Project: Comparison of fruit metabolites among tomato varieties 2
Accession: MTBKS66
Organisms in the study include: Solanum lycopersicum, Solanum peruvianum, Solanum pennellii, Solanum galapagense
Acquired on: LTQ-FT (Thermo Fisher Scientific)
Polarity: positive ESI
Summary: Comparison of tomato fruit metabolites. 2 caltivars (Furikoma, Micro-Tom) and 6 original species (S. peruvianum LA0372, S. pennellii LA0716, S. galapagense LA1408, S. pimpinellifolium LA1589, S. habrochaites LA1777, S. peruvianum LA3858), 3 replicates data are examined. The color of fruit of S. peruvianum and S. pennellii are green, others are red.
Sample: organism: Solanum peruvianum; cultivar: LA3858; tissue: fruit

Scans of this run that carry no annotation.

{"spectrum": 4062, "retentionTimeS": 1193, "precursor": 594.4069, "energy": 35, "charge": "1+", "peaks": [[576.391, 100]]}

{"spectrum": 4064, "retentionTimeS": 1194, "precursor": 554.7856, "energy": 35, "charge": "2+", "peaks": [[452.920, 32], [467.823, 28], [498.285, 18], [498.917, 27], [536.127, 100], [610.457, 30], [677.513, 28], [683.471, 81], [692.197, 19], [703.282, 24]]}

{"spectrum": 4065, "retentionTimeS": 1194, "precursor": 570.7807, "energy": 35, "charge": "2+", "peaks": [[340.846, 19], [408.356, 24], [440.248, 20], [441.846, 26], [496.820, 21], [541.298, 61], [541.990, 100], [549.257, 22], [552.898, 41], [561.837, 50]]}

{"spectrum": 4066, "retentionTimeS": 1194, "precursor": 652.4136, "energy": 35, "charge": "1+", "peaks": [[435.266, 4], [557.404, 6], [574.314, 61], [591.407, 16], [592.358, 30], [605.292, 25], [633.807, 30], [634.437, 100]]}

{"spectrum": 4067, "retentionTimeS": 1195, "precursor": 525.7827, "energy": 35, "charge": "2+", "peaks": [[225.119, 25], [348.114, 33], [391.381, 36], [429.903, 26], [460.378, 100], [477.390, 24], [488.126, 27], [497.929, 25], [506.888, 33], [508.471, 28]]}

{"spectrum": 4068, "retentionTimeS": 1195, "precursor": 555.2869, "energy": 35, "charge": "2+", "peaks": [[303.179, 54], [392.858, 56], [393.672, 56], [394.374, 100], [423.221, 94], [520.396, 50], [526.740, 45], [537.408, 76], [538.496, 61], [543.387, 54]]}

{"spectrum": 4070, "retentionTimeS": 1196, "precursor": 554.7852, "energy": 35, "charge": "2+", "peaks": [[345.018, 37], [423.095, 31], [472.941, 77], [479.881, 40], [536.286, 100], [537.005, 31], [603.294, 44], [664.326, 32], [677.380, 64], [691.625, 77]]}

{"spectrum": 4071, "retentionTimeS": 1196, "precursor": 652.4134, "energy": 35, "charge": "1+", "peaks": [[435.192, 3], [557.353, 4], [574.409, 48], [591.370, 14], [592.339, 28], [605.266, 17], [634.268, 100]]}

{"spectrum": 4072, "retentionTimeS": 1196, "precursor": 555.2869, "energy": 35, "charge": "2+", "peaks": [[318.180, 30], [379.229, 32], [394.427, 70], [407.036, 29], [423.122, 63], [441.541, 42], [505.380, 35], [506.820, 26], [538.230, 100], [748.203, 67]]}

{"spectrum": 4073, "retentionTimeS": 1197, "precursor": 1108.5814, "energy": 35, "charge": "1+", "peaks": [[1048.442, 31], [1090.453, 100]]}

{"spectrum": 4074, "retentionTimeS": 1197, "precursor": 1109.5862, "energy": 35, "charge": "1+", "peaks": [[443.280, 4], [1048.463, 34], [1049.558, 33], [1090.486, 99], [1091.463, 100]]}

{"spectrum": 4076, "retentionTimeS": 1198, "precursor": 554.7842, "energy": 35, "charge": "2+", "peaks": [[251.172, 45], [407.195, 60], [423.067, 100], [458.562, 59], [522.902, 57], [531.000, 55], [537.918, 42], [544.802, 41], [673.876, 62], [690.801, 43]]}

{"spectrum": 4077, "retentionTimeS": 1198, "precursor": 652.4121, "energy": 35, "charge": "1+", "peaks": [[557.334, 5], [574.335, 45], [590.483, 4], [591.364, 26], [592.445, 42], [605.271, 18], [634.213, 100]]}

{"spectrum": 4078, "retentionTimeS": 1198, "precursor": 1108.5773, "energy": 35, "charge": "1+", "peaks": [[1047.911, 11], [1048.525, 35], [1090.443, 100]]}

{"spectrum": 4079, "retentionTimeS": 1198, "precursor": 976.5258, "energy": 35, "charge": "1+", "peaks": [[443.312, 6], [605.324, 4], [898.361, 4], [915.464, 7], [916.473, 35], [958.469, 100]]}

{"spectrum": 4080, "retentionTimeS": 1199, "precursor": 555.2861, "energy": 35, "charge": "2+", "peaks": [[376.511, 12], [394.386, 100], [407.252, 17], [423.196, 15], [500.236, 13], [525.841, 32], [537.896, 25], [538.500, 37], [683.091, 17], [748.404, 13]]}

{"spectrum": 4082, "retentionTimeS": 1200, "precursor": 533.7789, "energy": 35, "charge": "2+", "peaks": [[369.254, 19], [371.264, 37], [387.161, 100], [469.366, 20], [516.721, 23], [519.328, 22], [525.875, 70], [626.093, 61], [697.577, 37], [809.596, 35]]}

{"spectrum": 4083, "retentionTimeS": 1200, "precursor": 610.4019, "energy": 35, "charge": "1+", "peaks": [[592.422, 100]]}

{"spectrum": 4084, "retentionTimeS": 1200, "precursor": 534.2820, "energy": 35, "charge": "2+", "peaks": [[284.168, 39], [372.451, 48], [387.081, 55], [457.444, 87], [464.305, 29], [468.811, 34], [515.864, 28], [520.378, 100], [526.075, 37], [1030.530, 76]]}

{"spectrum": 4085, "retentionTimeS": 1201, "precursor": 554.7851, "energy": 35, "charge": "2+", "peaks": [[426.382, 53], [461.259, 74], [536.291, 74], [537.352, 54], [538.279, 97], [539.638, 61], [623.638, 53], [633.207, 100], [690.812, 62], [734.017, 50]]}

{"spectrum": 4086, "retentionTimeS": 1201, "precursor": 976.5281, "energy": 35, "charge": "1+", "peaks": [[443.280, 9], [605.290, 4], [754.443, 3], [898.661, 4], [915.448, 20], [916.505, 51], [940.320, 3], [958.504, 100]]}

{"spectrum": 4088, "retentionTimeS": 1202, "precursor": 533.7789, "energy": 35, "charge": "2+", "peaks": [[267.354, 28], [294.606, 28], [369.471, 29], [372.556, 35], [380.042, 32], [469.490, 35], [474.831, 35], [515.362, 42], [516.433, 100], [592.647, 38]]}

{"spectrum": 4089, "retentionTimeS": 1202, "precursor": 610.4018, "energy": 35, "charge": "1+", "peaks": [[592.422, 100]]}

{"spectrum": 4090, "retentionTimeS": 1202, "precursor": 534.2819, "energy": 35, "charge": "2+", "peaks": [[369.187, 40], [387.279, 100], [452.342, 56], [457.255, 72], [466.778, 87], [468.752, 79], [516.101, 41], [801.616, 43], [943.646, 40], [1030.537, 40]]}

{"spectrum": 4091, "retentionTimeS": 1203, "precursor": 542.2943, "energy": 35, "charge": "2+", "peaks": [[165.261, 35], [380.222, 52], [405.302, 55], [457.208, 100], [457.834, 46], [524.221, 44], [528.295, 39], [530.265, 35], [533.819, 34], [555.016, 40]]}

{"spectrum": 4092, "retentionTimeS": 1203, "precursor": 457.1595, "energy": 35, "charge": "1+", "peaks": [[160.040, 20], [177.130, 6], [278.169, 9], [295.154, 5], [320.201, 10], [386.131, 8], [404.111, 30], [422.174, 50], [439.251, 9], [440.200, 100]]}

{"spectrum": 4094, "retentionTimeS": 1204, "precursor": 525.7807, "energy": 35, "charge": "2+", "peaks": [[328.364, 57], [373.620, 82], [412.771, 58], [423.084, 67], [466.369, 84], [482.241, 62], [490.025, 63], [497.388, 55], [506.904, 100], [508.359, 73]]}

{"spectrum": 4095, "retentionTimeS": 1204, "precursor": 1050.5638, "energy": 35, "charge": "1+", "peaks": [[414.400, 10], [432.329, 4], [576.505, 5], [594.407, 4], [1032.565, 100]]}

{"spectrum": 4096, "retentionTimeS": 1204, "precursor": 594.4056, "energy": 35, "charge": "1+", "peaks": [[576.429, 100], [577.248, 7]]}

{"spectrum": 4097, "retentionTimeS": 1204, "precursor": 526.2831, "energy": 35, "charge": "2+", "peaks": [[332.214, 23], [346.269, 53], [364.294, 39], [434.358, 49], [457.293, 31], [482.105, 50], [508.132, 52], [517.674, 100], [641.126, 23], [941.583, 38]]}

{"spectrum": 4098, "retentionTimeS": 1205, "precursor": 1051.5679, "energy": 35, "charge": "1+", "peaks": [[414.389, 5], [415.405, 6], [576.447, 4], [577.425, 4], [1032.701, 26], [1033.553, 100]]}

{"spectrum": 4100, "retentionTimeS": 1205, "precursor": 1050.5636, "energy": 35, "peaks": [[414.417, 9], [432.324, 4], [576.474, 6], [594.392, 4], [1032.453, 100]]}

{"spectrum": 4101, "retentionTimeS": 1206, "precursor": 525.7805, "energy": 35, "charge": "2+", "peaks": [[275.321, 62], [363.309, 100], [364.337, 54], [399.318, 50], [460.644, 83], [497.542, 55], [507.333, 81], [508.275, 60], [649.131, 55], [778.594, 91]]}

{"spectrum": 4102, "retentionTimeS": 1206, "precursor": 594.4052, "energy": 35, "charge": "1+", "peaks": [[435.218, 3], [576.393, 100], [577.325, 6]]}

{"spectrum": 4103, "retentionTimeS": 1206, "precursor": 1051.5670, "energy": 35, "peaks": [[414.318, 5], [415.324, 6], [577.489, 5], [1032.859, 27], [1033.519, 100]]}

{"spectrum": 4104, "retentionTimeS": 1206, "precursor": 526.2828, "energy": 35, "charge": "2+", "peaks": [[328.253, 50], [357.749, 80], [364.248, 100], [365.211, 44], [395.111, 46], [435.224, 42], [508.382, 34], [512.596, 41], [516.847, 39], [574.180, 35]]}

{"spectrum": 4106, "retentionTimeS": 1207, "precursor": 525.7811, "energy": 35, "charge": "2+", "peaks": [[236.338, 31], [363.116, 41], [364.298, 100], [372.285, 75], [457.261, 79], [479.185, 20], [482.408, 23], [507.266, 28], [516.802, 66], [741.578, 28]]}

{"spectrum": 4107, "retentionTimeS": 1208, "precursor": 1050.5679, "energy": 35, "peaks": [[414.365, 8], [432.360, 4], [576.387, 6], [1032.454, 100]]}

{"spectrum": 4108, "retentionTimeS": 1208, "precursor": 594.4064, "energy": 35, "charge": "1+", "peaks": [[576.399, 100], [577.256, 7]]}

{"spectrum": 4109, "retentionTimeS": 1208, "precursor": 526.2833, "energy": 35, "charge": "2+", "peaks": [[346.270, 15], [357.947, 30], [364.387, 55], [469.272, 16], [508.318, 18], [508.947, 17], [517.873, 100], [601.322, 48], [911.346, 19], [955.748, 12]]}

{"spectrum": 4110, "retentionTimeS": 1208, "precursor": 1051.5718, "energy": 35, "peaks": [[414.373, 5], [415.344, 6], [432.380, 4], [576.419, 3], [577.379, 5], [1032.714, 27], [1033.560, 100]]}

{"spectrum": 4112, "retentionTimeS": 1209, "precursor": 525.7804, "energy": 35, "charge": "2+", "peaks": [[212.427, 22], [256.106, 9], [259.528, 16], [277.267, 22], [480.056, 30], [481.262, 15], [492.353, 12], [507.214, 100], [978.504, 12], [1028.538, 20]]}

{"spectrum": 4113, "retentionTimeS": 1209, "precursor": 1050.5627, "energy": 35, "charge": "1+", "peaks": [[414.460, 10], [432.376, 9], [576.496, 6], [594.262, 6], [1032.005, 6], [1032.609, 100]]}

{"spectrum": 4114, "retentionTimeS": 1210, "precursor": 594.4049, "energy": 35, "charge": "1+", "peaks": [[255.207, 4], [576.437, 100], [577.350, 6]]}

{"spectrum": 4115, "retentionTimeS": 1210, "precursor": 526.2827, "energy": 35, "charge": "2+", "peaks": [[346.481, 18], [354.175, 21], [420.435, 36], [436.918, 29], [456.227, 20], [461.569, 27], [484.258, 40], [498.036, 31], [507.852, 93], [517.955, 100]]}

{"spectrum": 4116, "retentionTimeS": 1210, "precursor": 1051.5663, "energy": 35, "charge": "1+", "peaks": [[414.413, 7], [415.408, 7], [432.298, 9], [433.393, 8], [576.521, 6], [577.510, 5], [594.272, 5], [595.380, 6], [1032.615, 19], [1033.530, 100]]}

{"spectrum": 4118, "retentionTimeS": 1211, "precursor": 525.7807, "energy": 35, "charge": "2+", "peaks": [[199.950, 40], [287.328, 44], [345.146, 27], [429.741, 76], [469.544, 30], [504.100, 27], [507.172, 100], [508.306, 38], [598.890, 48], [875.912, 31]]}

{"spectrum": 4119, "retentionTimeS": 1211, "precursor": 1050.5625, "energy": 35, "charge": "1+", "peaks": [[414.328, 14], [432.437, 27], [576.335, 8], [594.320, 12], [1032.537, 100]]}

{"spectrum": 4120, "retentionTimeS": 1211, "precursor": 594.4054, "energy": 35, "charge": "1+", "peaks": [[255.231, 8], [576.401, 100], [577.229, 5]]}

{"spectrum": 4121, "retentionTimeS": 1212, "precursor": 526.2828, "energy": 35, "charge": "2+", "peaks": [[396.420, 82], [409.478, 67], [440.184, 45], [460.865, 63], [482.821, 98], [490.523, 55], [517.752, 100], [667.553, 68], [875.219, 51], [943.422, 56]]}

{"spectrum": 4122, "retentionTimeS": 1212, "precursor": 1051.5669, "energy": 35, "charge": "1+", "peaks": [[414.375, 6], [415.300, 6], [432.447, 13], [433.337, 8], [576.579, 4], [577.393, 3], [594.417, 6], [595.410, 8], [1033.439, 100]]}

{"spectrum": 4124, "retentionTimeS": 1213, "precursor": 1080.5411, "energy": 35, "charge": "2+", "peaks": [[444.254, 57], [462.384, 100], [606.268, 48], [624.297, 59], [768.302, 19], [771.360, 16], [843.231, 24], [852.357, 36], [990.352, 14], [999.365, 21]]}

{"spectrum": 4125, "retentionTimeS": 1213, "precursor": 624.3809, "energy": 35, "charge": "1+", "peaks": [[255.308, 11], [273.256, 13], [435.270, 15], [444.272, 5], [606.340, 100]]}

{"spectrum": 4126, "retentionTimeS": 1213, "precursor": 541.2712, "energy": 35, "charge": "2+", "peaks": [[193.990, 63], [331.146, 41], [380.113, 37], [460.537, 43], [504.629, 62], [511.365, 47], [522.853, 100], [523.545, 62], [560.405, 53], [736.829, 36]]}

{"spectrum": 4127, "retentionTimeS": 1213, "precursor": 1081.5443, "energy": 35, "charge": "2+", "peaks": [[444.390, 60], [462.306, 100], [463.325, 52], [606.346, 43], [624.258, 53], [625.240, 42], [771.825, 29], [843.984, 36], [852.736, 49], [853.392, 30]]}

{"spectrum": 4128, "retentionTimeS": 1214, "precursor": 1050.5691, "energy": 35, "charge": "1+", "peaks": [[414.321, 11], [432.323, 18], [576.416, 6], [594.380, 7], [1032.548, 100]]}

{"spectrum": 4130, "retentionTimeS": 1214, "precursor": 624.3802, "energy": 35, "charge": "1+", "peaks": [[255.200, 12], [273.259, 12], [435.277, 13], [444.359, 4], [606.325, 100]]}

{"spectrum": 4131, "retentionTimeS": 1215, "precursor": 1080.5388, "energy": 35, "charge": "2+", "peaks": [[444.390, 54], [462.382, 100], [606.238, 54], [624.374, 73], [768.285, 16], [771.269, 14], [843.247, 26], [852.339, 35], [999.296, 16], [1062.238, 21]]}

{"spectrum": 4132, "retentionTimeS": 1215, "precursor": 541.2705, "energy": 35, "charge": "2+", "peaks": [[491.486, 16], [497.771, 4], [509.639, 9], [525.449, 5], [680.141, 5], [736.535, 100]]}

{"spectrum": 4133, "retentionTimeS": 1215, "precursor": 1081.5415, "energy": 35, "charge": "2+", "peaks": [[444.364, 58], [445.376, 25], [462.290, 100], [463.291, 47], [606.343, 42], [624.317, 71], [762.625, 26], [771.916, 26], [843.664, 32], [852.802, 58]]}
